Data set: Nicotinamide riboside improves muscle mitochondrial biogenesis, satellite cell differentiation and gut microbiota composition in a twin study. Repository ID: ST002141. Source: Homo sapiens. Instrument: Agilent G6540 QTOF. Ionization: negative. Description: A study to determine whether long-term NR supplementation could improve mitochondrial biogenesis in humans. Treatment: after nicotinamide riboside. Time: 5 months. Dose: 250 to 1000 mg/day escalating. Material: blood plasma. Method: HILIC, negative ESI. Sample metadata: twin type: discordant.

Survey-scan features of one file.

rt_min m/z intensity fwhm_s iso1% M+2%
11.82 578.997 1.3e3 10 - -
11.83 544.996 1.3e3 40 - -
11.84 300.993 1.5e3 43 - -
11.84 504.999 1.4e3 29 - -
11.84 360.991 1.4e3 32 - -
11.84 450.993 1.3e3 21 - -
11.85 560.998 1.3e3 53 - -
11.86 490.996 1.5e3 40 - -
11.86 250.995 1.3e3 13 - -
11.87 326.993 1.5e3 16 - -
11.89 406.995 1.4e3 36 - -
11.90 655.000 1.4e3 75 - -
11.90 256.988 1.3e3 25 - -
11.90 468.996 1.3e3 20 - -
11.90 532.999 1.2e3 15 - -
11.91 583.000 1.5e3 21 - -
11.91 599.002 1.4e3 29 - -
11.91 386.992 1.3e3 31 - -
11.92 633.002 1.3e3 12 - -
11.94 414.996 1.4e3 37 - -
11.94 344.987 1.3e3 21 - -
11.95 470.996 1.4e3 46 - -
11.95 388.997 1.3e3 27 - -
11.97 418.997 1.3e3 8 - -
11.97 420.993 1.3e3 7 - -
11.97 505.002 1.2e3 13 - -
11.99 454.998 1.5e3 64 - -
11.99 456.995 1.4e3 70 - -
12.00 482.996 1.3e3 27 - -
12.01 538.997 1.5e3 44 - -
12.01 416.997 1.3e3 32 - -
12.01 681.007 1.2e3 17 - -
12.02 294.986 1.8e3 56 - -
12.02 506.995 1.3e3 42 - -
12.04 338.997 1.3e3 4 - -
12.04 598.997 1.3e3 17 - -
12.04 438.995 1.2e3 12 - -
12.05 520.993 1.3e3 20 - -
12.05 725.000 1.3e3 47 - -
12.05 462.995 1.3e3 38 - -
12.06 636.996 1.3e3 7 - -
12.06 422.999 1.2e3 13 - -
12.07 368.992 1.4e3 17 - -
12.08 555.001 1.3e3 30 - -
12.11 616.999 1.3e3 67 - -
12.11 372.997 1.3e3 49 - -
12.12 376.989 1.6e3 22 - -
12.12 592.999 1.4e3 82 - -
12.15 314.991 1.9e3 61 - -
12.18 318.989 1.5e3 14 - -
12.18 350.995 1.5e3 13 - -
12.18 470.993 1.3e3 6 - -
12.19 470.998 1.3e3 11 - -
12.21 418.993 1.6e3 9 - -
12.21 226.995 1.4e3 10 - -
12.21 416.993 1.4e3 4 - -
12.21 484.998 1.2e3 32 - -
12.22 536.999 1.2e3 14 - -
12.23 244.992 1.4e3 6 - -
12.26 342.989 1.3e3 15 - -
12.26 643.007 1.2e3 12 - -
12.27 468.998 1.3e3 10 - -
12.28 466.995 1.4e3 8 - -
12.28 418.998 1.3e3 6 - -
12.28 498.999 1.2e3 67 - -
12.29 514.998 1.3e3 54 - -
12.30 384.995 1.3e3 35 - -
12.32 552.998 1.3e3 31 - -
12.33 619.002 1.2e3 56 - -
12.34 226.992 1.2e3 8 - -
12.36 450.998 1.3e3 7 - -
12.36 274.993 1.3e3 15 - -
12.38 573.003 1.3e3 12 - -
12.40 486.994 1.3e3 13 - -
12.40 338.993 1.2e3 16 - -
12.41 522.999 1.2e3 5 - -
12.45 450.989 1.3e3 4 - -
